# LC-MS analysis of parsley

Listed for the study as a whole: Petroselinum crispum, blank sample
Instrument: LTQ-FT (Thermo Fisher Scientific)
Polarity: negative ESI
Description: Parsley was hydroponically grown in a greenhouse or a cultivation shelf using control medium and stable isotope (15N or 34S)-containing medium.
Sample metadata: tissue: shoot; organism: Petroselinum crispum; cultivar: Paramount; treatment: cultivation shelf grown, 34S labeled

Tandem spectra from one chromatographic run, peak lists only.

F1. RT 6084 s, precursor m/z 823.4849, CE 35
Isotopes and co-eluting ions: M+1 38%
289.124:11 554.551:8 582.374:10 623.599:14 710.501:7 763.605:24 776.909:54 777.573:51 778.476:6 779.450:16 786.650:100 787.736:42 804.943:80 805.805:45

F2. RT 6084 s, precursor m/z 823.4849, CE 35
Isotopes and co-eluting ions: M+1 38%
392.037:14 467.499:11 494.312:11 525.239:12 580.508:14 615.504:11 724.268:13 763.588:26 777.989:52 786.621:24 787.719:43 788.669:100 805.784:47 806.562:40

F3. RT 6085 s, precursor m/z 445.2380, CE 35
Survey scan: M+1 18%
291.247:5 295.054:11 331.316:9 365.183:13 381.128:100 388.394:12 389.452:21 401.195:46 407.422:17 408.789:12 409.400:18 427.406:42 428.073:4 439.029:6

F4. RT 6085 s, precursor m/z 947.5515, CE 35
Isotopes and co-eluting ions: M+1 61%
313.282:1 413.401:3 431.485:5 441.379:4 459.428:8 487.324:8 505.344:12 515.413:8 533.432:12 751.313:1 783.572:4 800.979:8 801.654:100 929.115:3

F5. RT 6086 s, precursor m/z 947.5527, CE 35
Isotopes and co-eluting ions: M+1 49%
413.413:3 431.427:4 441.404:4 459.357:6 487.462:7 505.345:13 515.512:8 533.453:8 621.121:1 783.301:3 783.908:1 801.653:100 903.429:1 929.471:4

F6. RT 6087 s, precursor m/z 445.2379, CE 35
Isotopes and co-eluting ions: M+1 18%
277.074:13 373.359:10 381.128:100 388.380:27 398.837:18 400.334:20 401.292:33 408.411:11 426.339:11 427.167:81 428.081:10 430.338:10 439.114:16 441.358:20

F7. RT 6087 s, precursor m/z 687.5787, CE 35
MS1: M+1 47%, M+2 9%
279.337:2 299.130:2 449.521:2 540.446:3 556.096:5 627.649:3 641.665:100 643.504:8 646.588:2 651.837:6 654.563:3 655.300:2 659.511:3 669.373:18

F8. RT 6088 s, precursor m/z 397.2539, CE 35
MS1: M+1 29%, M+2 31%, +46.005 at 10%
130.983:6 251.282:13 280.275:16 325.199:68 327.063:9 335.327:38 339.222:6 351.304:28 353.351:36 354.413:4 361.228:18 377.318:15 379.263:100 380.178:14

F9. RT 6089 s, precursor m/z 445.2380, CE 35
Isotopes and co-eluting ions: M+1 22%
173.220:8 277.343:12 381.116:100 386.922:8 388.310:26 389.287:18 391.230:12 400.401:22 401.442:31 407.381:42 409.367:26 417.123:16 426.115:14 427.222:65

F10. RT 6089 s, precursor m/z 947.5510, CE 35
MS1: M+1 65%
413.362:3 431.261:7 441.262:3 459.396:4 487.352:4 505.325:10 515.457:7 533.416:9 775.333:1 783.548:8 801.598:100 883.160:1 929.296:3

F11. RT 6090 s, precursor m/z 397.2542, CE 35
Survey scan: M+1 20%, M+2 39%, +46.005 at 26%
281.347:13 313.015:36 335.397:73 339.369:24 343.363:100 351.403:33 353.318:93 361.239:24 369.357:24 377.352:20 379.386:84 380.117:18 381.466:17 393.170:15

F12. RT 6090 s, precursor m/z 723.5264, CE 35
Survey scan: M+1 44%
297.266:50 315.119:42 339.348:31 387.401:94 523.484:40 580.707:35 650.031:24 651.407:36 669.475:40 678.881:26 701.192:36 704.950:57 705.623:100 716.363:28

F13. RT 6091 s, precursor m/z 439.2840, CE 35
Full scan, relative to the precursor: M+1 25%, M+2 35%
279.342:41 293.158:8 309.323:8 323.202:18 377.321:40 381.254:12 393.192:6 394.107:10 395.352:78 396.345:12 398.012:9 420.678:28 421.406:100 437.244:8

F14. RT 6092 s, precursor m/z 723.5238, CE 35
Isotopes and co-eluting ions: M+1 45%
387.427:100 391.817:17 401.421:22 557.613:18 635.929:21 647.504:30 651.546:59 669.359:22 679.016:81 679.727:19 685.518:21 704.954:88 705.680:45 707.856:22

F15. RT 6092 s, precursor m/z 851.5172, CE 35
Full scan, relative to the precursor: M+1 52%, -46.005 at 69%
530.754:12 679.255:11 703.507:13 704.498:100 711.962:11 722.392:23 776.563:24 804.892:22 805.518:27 806.786:34 815.689:14 819.377:14 832.694:32 833.591:27

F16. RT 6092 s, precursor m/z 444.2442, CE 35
153.079:31 213.770:19 316.320:30 399.300:100 400.420:35 407.408:31 408.396:72 415.458:29 425.477:77 426.317:31 428.328:31 429.201:19 437.274:21 439.124:27

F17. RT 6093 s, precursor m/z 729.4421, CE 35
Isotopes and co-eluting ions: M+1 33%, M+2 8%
313.253:14 401.239:14 405.160:11 423.446:11 487.253:30 625.627:10 669.557:14 682.600:47 683.339:16 684.497:13 685.524:100 697.273:25 699.695:9 711.537:36

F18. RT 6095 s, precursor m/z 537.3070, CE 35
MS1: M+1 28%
282.978:12 351.286:10 383.271:7 476.881:9 483.567:7 493.423:38 501.542:13 505.295:7 517.340:7 518.988:15 519.600:52 520.883:21 521.582:100 522.535:10

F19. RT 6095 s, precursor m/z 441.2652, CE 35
270.227:18 293.297:17 354.261:9 371.164:10 387.346:100 388.418:10 390.424:29 399.329:57 400.324:59 408.063:64 415.371:13 417.277:9 425.504:44 426.137:27

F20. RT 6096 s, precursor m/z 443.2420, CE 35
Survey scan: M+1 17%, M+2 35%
289.228:10 327.215:10 353.354:38 371.286:16 381.927:20 386.281:12 387.474:100 389.423:17 396.739:17 397.490:10 399.425:40 407.364:78 424.853:71 425.514:62

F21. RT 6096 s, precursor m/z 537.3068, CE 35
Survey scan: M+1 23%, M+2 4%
255.057:5 401.484:4 451.706:4 469.470:4 474.528:7 475.546:12 477.565:9 478.948:4 493.450:10 518.267:4 519.399:35 520.328:5 521.462:100 522.302:6

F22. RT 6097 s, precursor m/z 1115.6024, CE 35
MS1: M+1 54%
740.609:18 763.274:40 783.911:40 833.512:26 872.404:15 903.879:13 904.828:29 910.046:100 964.458:31 1017.219:25 1053.126:61 1073.387:12 1097.069:14

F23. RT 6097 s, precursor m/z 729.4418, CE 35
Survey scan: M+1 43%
279.333:51 313.352:8 327.106:5 401.249:7 405.225:10 487.245:37 625.535:6 682.575:14 685.050:13 685.687:100 697.154:9 699.461:6 711.426:18 713.539:7

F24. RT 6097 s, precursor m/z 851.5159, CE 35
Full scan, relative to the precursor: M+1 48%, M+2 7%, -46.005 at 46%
312.314:20 538.323:25 597.878:26 704.224:61 752.925:29 775.544:50 789.023:31 791.394:20 804.460:92 805.456:100 807.591:25 831.142:50 832.528:57 833.282:57

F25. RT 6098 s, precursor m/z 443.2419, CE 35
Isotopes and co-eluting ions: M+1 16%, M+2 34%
313.378:20 327.163:17 331.309:11 337.201:15 353.234:26 385.827:12 387.426:100 390.911:12 399.271:43 401.221:12 407.436:77 415.494:20 424.666:19 425.377:74

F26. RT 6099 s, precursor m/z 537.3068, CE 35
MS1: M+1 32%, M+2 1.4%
215.068:6 255.255:15 267.110:10 283.097:13 415.357:9 463.448:39 475.493:32 477.450:22 491.205:9 492.808:10 493.558:27 519.340:53 520.481:10 521.513:100

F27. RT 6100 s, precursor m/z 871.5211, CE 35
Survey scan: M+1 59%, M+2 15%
505.485:18 597.272:7 598.772:13 600.368:11 642.344:5 707.581:76 724.930:13 725.657:57 784.582:6 827.012:9 827.663:100 837.712:8 852.649:68 853.551:20

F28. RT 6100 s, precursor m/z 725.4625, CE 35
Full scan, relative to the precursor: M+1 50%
253.285:4 267.170:3 285.279:14 311.222:4 315.106:3 387.474:7 413.414:16 431.453:22 579.583:100 639.719:6 679.364:5 681.519:14 706.815:5 707.560:19

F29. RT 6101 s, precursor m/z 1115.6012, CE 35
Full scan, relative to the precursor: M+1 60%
491.447:86 704.605:100 785.581:78 801.314:84 835.699:41 861.453:38 917.776:23 953.536:41 1054.815:38 1068.190:47 1071.650:63 1073.382:61 1079.241:17 1098.993:54

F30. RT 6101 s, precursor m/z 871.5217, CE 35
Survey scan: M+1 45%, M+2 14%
505.398:26 597.674:6 599.353:12 600.461:10 601.332:4 707.585:100 725.523:77 824.370:5 827.642:87 837.567:11 838.602:5 852.514:47 853.381:27 854.457:4

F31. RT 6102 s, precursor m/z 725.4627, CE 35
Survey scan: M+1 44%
285.230:11 315.256:2 387.220:2 413.359:10 431.357:15 541.618:2 561.442:5 578.993:4 579.601:100 652.700:1 653.659:2 681.348:7 689.710:1 707.436:17

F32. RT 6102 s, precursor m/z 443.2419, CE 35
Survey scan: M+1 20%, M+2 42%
179.033:20 257.226:23 353.323:42 355.287:29 363.299:28 369.159:58 381.839:19 389.394:42 396.283:23 399.327:67 407.398:98 425.349:100 437.261:18 439.237:20

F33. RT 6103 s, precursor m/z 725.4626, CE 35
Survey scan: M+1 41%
267.252:6 285.261:6 297.265:2 311.184:4 315.082:2 316.285:2 387.371:2 413.373:6 431.429:15 579.598:100 639.738:3 680.578:2 681.356:2 707.516:14

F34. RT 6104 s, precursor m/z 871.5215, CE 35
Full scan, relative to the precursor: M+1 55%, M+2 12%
505.492:11 561.477:7 598.487:3 650.505:3 707.531:100 725.619:59 797.376:3 826.421:5 827.693:46 837.704:6 838.633:3 852.516:30 853.557:16 854.555:5

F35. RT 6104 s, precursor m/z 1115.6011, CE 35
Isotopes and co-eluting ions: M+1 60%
489.390:55 573.168:78 585.267:23 840.589:38 856.611:66 858.711:54 873.616:65 1069.435:38 1070.074:26 1083.794:100 1087.004:15 1098.268:41 1098.946:90 1112.527:62

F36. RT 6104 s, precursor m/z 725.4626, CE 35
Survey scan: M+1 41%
267.202:3 285.224:13 311.311:5 413.462:7 414.303:2 431.308:25 432.298:5 579.532:100 580.530:34 639.695:3 681.747:2 693.567:2 707.440:12 708.557:6

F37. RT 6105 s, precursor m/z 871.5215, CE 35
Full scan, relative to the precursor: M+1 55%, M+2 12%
431.463:3 505.482:7 506.353:12 573.108:4 600.321:5 707.484:100 708.558:42 725.662:51 726.635:29 792.731:6 827.602:17 828.731:20 853.546:14 854.644:4

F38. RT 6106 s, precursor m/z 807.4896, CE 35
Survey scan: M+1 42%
483.086:3 513.279:5 641.454:1 714.716:2 743.176:3 744.943:2 748.052:4 758.686:3 760.439:100 761.512:41 762.830:2 788.526:4 789.540:8 791.034:1

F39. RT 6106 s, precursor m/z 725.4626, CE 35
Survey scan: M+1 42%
285.330:6 311.294:5 387.463:2 413.420:7 414.487:3 431.358:13 432.316:4 561.582:3 579.586:100 580.638:44 640.532:2 682.025:2 682.716:2 707.583:15

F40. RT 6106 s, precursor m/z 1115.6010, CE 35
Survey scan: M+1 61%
343.210:31 595.213:36 677.580:19 769.585:44 785.563:67 786.468:100 850.078:51 850.715:26 928.546:82 984.249:49 1041.876:24 1057.828:20 1080.163:24 1099.323:26

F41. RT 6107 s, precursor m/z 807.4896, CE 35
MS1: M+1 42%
266.100:5 277.317:22 383.369:5 512.481:13 513.377:15 607.162:5 742.764:9 743.545:8 748.677:9 761.376:100 762.375:33 771.852:8 789.816:23 790.693:11

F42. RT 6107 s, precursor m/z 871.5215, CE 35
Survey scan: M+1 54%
293.111:3 431.747:3 505.402:4 506.348:3 561.847:6 707.526:100 708.768:47 725.481:54 726.689:28 784.848:3 827.630:19 828.592:11 853.598:15 854.536:11

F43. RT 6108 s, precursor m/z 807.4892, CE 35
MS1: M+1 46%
513.265:5 718.567:2 743.015:5 743.619:3 744.952:3 746.697:2 758.485:3 760.453:100 761.408:41 763.470:2 771.359:2 778.121:3 788.512:4 789.663:4

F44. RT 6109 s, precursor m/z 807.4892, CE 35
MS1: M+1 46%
277.286:44 483.021:6 513.186:46 734.055:5 743.073:13 747.272:5 760.843:23 761.485:100 762.531:29 771.818:14 777.637:6 779.473:6 789.846:7 790.671:8

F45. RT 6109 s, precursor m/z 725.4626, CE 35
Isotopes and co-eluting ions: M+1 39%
267.137:2 285.268:5 311.201:6 413.318:6 431.327:20 439.286:2 561.517:3 562.454:2 579.550:100 580.559:31 681.718:3 691.135:2 707.553:9 708.624:4

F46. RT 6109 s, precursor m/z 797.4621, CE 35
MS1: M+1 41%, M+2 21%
277.212:12 425.249:3 440.319:3 464.538:4 466.234:2 483.034:3 608.685:2 750.593:100 751.566:26 752.608:2 759.425:3 760.282:8 764.789:2 779.701:2

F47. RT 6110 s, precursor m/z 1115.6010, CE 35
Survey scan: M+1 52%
507.195:14 517.573:32 786.550:85 815.216:11 831.550:24 888.022:29 936.477:55 943.846:32 944.920:15 955.785:15 1029.979:32 1070.710:100 1099.915:41 1100.773:36

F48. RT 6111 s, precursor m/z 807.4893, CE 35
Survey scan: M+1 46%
253.125:3 277.323:20 475.383:2 482.922:6 513.270:15 743.253:8 748.879:2 759.913:15 760.543:100 761.394:50 777.670:2 778.524:5 788.568:6 789.518:4

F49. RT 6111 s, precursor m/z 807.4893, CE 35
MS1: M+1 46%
277.260:26 483.210:7 513.186:32 542.318:6 553.318:7 574.674:7 676.675:9 691.671:8 760.769:14 761.385:100 762.431:43 763.465:7 789.661:10 790.888:13

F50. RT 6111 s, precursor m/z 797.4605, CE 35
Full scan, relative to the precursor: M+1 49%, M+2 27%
247.246:4 277.255:19 466.234:6 513.610:2 650.970:2 726.742:2 735.899:3 742.834:4 750.521:100 751.538:17 753.544:3 759.368:14 760.402:22 779.206:14

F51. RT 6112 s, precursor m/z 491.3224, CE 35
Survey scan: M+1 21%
222.885:15 255.301:22 357.374:36 402.711:19 405.497:16 407.441:36 445.138:45 447.496:47 448.333:39 454.761:15 462.476:21 472.764:36 473.501:100 475.511:45

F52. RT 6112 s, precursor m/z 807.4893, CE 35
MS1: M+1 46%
363.160:27 557.227:26 558.460:25 652.818:21 679.625:33 725.389:29 737.523:40 744.559:38 762.991:42 772.644:32 776.500:21 780.921:24 791.577:100 793.543:23

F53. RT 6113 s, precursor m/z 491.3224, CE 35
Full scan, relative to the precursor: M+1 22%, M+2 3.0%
229.197:15 281.096:12 357.360:27 402.325:23 403.439:23 411.292:12 445.441:30 446.387:30 447.428:26 455.337:16 472.692:25 473.497:100 474.477:13 475.310:52

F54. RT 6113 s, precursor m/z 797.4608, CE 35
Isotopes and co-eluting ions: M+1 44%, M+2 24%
265.227:5 277.322:28 291.137:6 466.382:2 509.085:3 724.862:4 750.529:100 751.622:41 753.967:6 759.335:47 760.338:49 761.425:20 778.630:7 779.581:5

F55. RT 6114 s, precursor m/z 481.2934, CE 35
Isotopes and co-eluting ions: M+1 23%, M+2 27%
169.010:41 211.130:11 213.954:11 218.891:39 228.885:14 281.020:100 299.307:15 331.180:67 419.435:41 435.440:69 437.346:45 462.540:12 463.460:83 464.564:13

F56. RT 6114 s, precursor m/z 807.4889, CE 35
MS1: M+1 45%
277.332:29 278.014:29 515.301:25 553.407:19 559.326:34 663.714:25 705.144:36 706.976:20 724.897:18 763.209:50 763.922:50 765.659:21 790.599:72 791.625:100

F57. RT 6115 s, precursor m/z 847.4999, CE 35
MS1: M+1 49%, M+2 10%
555.518:2 683.485:5 701.552:100 829.583:3

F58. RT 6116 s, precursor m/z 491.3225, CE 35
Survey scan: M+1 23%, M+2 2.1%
235.068:16 255.322:34 357.237:29 429.361:18 429.965:22 444.289:8 445.660:40 447.371:69 448.420:9 472.484:26 473.412:100 474.317:19 475.394:43 476.467:13

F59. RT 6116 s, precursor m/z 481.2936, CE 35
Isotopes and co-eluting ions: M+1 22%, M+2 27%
168.964:18 219.033:23 281.061:79 331.126:59 419.461:29 421.466:17 434.170:18 435.482:100 439.181:11 449.350:67 453.228:20 462.830:18 463.457:78 464.319:9

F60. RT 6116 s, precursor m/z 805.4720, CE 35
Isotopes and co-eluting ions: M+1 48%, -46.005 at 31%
474.177:3 475.294:2 712.545:3 713.674:1 730.666:2 731.886:1 743.155:2 758.496:100 759.465:57 760.514:1 775.750:1 776.519:5 777.330:1 787.788:3
